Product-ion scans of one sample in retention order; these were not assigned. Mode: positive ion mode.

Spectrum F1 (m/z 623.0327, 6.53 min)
623.0325 999
540.0060 867
477.9885 330
558.0161 283
475.9933 204
393.9703 159
455.9880 146
415.9698 130
413.9762 122
331.9550 93
541.0083 93
351.9606 72
211.1424 60
324.2257 57

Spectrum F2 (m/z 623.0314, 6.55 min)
540.0062 999
623.0319 922
477.9899 359
558.0164 301
475.9934 235
393.9694 211
455.9861 207
413.9771 152
415.9733 136
331.9545 116
541.0095 107
351.9579 99
457.9821 73
289.9430 59

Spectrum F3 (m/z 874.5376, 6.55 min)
454.2657 999
626.4240 698
681.3893 461
355.1963 389
381.2492 256
455.2678 252
627.4285 238
837.4787 180
256.1308 180
296.1974 172
369.2121 154
442.2651 137
509.3106 123
666.4144 116

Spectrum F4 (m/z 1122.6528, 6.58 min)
454.2661 999
681.3942 600
355.1975 396
837.4818 275
455.2674 260
682.3945 238
752.4268 234
582.3211 160
256.1280 126
753.4345 118
838.4800 116
356.2004 83
1122.6455 76
327.2033 75

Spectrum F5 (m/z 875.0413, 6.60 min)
454.2658 999
355.1971 689
626.4252 618
681.3959 469
381.2491 305
455.2669 280
627.4254 232
256.1288 229
296.1963 226
582.3203 184
442.2653 182
356.2000 165
837.4831 152
682.3976 143

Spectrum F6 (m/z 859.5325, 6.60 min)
626.4202 999
440.2493 630
355.1962 584
454.2658 570
667.3789 505
381.2492 483
627.4285 333
296.1936 249
256.1292 228
509.3097 221
356.2003 219
184.0734 216
823.4760 205
738.4120 194

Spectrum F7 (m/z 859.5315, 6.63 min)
454.2646 999
355.1956 754
626.4245 710
667.3835 510
381.2502 471
184.0722 424
283.0181 356
256.1313 334
582.3270 294
627.4417 273
823.4689 258
296.1948 204
440.2462 179
509.3045 160

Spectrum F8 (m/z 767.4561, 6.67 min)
767.4568 999
461.2476 898
607.3460 837
573.3379 775
335.1460 641
447.2357 534
608.3505 484
519.2566 456
679.3674 448
423.2335 439
333.2033 428
435.2347 376
263.1234 345
277.1398 327

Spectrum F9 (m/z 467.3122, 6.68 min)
467.3085 999
177.1671 140
131.0875 100
207.1743 95
119.0895 80
143.0899 80
239.1496 80
221.1647 73
465.3359 65
133.0916 65
125.0898 63
202.1061 61
182.1062 61
420.8326 55

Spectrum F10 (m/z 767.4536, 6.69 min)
447.2392 999
607.3409 957
461.2513 872
573.3373 629
767.4528 449
445.2573 397
263.1270 362
207.0978 352
448.2373 348
459.2779 311
587.3544 301
333.2007 300
377.1920 288
621.3625 281

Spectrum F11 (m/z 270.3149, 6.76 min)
270.3130 999
117.0702 93
147.0834 87
197.1298 69
147.1209 67
267.0287 64

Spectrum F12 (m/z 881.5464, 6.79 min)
468.2800 999
626.4225 560
369.2151 486
184.0777 376
296.1990 348
381.2466 338
627.4329 306
695.4061 233
256.1263 146
669.3903 143
270.1430 137
469.2620 131
454.2650 124
851.4927 122

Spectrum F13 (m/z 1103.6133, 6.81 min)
682.6331 999
683.6375 666
1103.6060 257
622.0383 132
282.2833 125
684.6415 117
459.2364 107
509.2910 90
305.1339 89
531.2535 89
247.1269 88
643.4130 81
247.0856 78
677.3696 78

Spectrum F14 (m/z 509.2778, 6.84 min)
509.2764 999
453.2293 111
133.0960 55
454.2294 53
239.1816 53
397.1550 46
179.1071 45
107.0911 43
377.3296 38
403.2984 35
201.0912 34
355.2011 33
466.2885 33
284.3267 32

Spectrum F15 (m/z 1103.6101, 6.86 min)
682.6344 999
683.6357 420
1103.5989 125
684.6479 107
680.6575 84
515.2850 80
483.3101 77
509.2874 75
622.0428 73
685.3929 72
481.2883 70
157.1347 65
585.3389 64
263.1299 64

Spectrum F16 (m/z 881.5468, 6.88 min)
468.2809 999
184.0731 886
369.2117 664
626.4260 556
270.1438 374
381.2529 369
695.4144 330
627.4251 303
766.4462 227
469.2746 220
296.1976 215
370.2233 204
852.4945 185
509.3135 172

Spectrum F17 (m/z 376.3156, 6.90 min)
376.3167 999
368.3496 222
311.2933 98
312.2931 84
302.1949 72
202.1063 67
369.3592 50
128.1127 49
324.2232 40
102.0895 38
341.2536 38
249.1660 36
203.1132 35
111.0838 31

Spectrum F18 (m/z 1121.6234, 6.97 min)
1121.6338 999
963.5236 397
964.5367 342
613.3313 184
1087.6204 170
207.1003 164
429.2270 160
1075.5903 145
737.4302 141
1017.5762 139
573.3479 137
559.3266 134
696.6470 132
603.3483 126

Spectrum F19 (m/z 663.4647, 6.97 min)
663.4645 999
221.1150 70
115.0908 57
298.3593 57
622.0262 52
369.3128 50
250.1185 47
237.2208 45
352.2859 42
351.2927 38
139.1187 36
279.1234 34
109.0949 32
559.3441 31

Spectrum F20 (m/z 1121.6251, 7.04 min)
1121.6229 999
1119.5968 486
497.2808 319
553.3126 259
961.5219 257
589.3324 248
696.6542 240
801.4775 237
389.2304 232
753.4255 222
615.3519 221
713.4127 216
573.3261 211
699.3608 199

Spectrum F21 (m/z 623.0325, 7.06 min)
540.0066 999
623.0334 911
477.9899 384
558.0159 312
475.9931 237
393.9707 202
455.9879 195
415.9729 139
413.9776 133
541.0142 114
331.9537 112
351.9609 79
289.9424 57
353.9554 52

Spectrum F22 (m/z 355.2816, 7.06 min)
338.3779 999
355.2802 754
296.3302 392
339.3796 165
100.1135 43
297.3333 42
298.3287 23
311.2975 22
173.0838 21

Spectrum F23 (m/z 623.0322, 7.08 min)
540.0065 999
623.0322 920
477.9892 422
558.0179 352
393.9716 266
475.9940 253
455.9887 201
331.9531 160
413.9766 156
415.9739 130
541.0091 114
351.9595 101
457.9840 78
289.9445 72

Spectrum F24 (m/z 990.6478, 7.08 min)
990.6484 999
744.5010 84
745.5100 37
930.6294 23
519.2621 21
931.6255 10
147.1198 9
520.2654 8
133.1039 8
515.3482 8
409.1746 7
745.4468 7
623.4017 6
497.2800 6

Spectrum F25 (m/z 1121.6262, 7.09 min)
1121.6263 999
1119.6112 833
601.3393 375
473.2596 285
489.2635 280
181.0483 246
207.1001 237
613.3686 235
696.6518 227
405.2234 214
617.3420 214
331.1906 213
797.4469 212
699.3643 209

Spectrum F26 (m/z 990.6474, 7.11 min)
990.6547 999
744.4886 113
515.3340 94
153.0915 82
467.3135 82
161.1265 72
987.5593 68
217.1109 67
520.2548 65
491.2594 64
530.3108 62
499.3603 61
784.4306 61
172.1124 60

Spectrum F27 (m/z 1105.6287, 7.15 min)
682.6340 999
683.6398 461
1105.6317 211
684.6467 134
1103.6292 131
300.2924 114
664.6265 110
613.3368 62
815.4682 59
1071.6233 58
641.3815 55
644.3930 55
881.5168 54
544.2936 53

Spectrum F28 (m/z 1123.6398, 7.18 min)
1123.6443 999
1121.6178 489
601.3370 171
627.3553 167
613.3397 163
963.5294 158
673.3513 133
577.3215 125
417.2283 125
589.3390 124
571.3141 119
933.5590 118
685.3925 117
443.2406 114

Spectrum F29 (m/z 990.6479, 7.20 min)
990.6467 999
744.5031 108
255.1757 51
117.0732 36
545.2995 30
533.3318 28
591.3670 28
389.2386 27
745.5363 27
281.1334 27
532.2991 26
315.1598 26
98.0678 25
369.2614 25

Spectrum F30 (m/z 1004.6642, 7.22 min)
1004.6625 999
758.5190 63
759.5218 22
944.6418 12
368.2536 9
760.5114 7
945.6427 6
526.3550 5
340.2610 5

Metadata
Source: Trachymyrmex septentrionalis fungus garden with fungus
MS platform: maXis
Extract: dichloromethane-methanol 2:1
Method: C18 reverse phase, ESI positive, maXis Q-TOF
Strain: JKS1884
Material: fungus garden
Study: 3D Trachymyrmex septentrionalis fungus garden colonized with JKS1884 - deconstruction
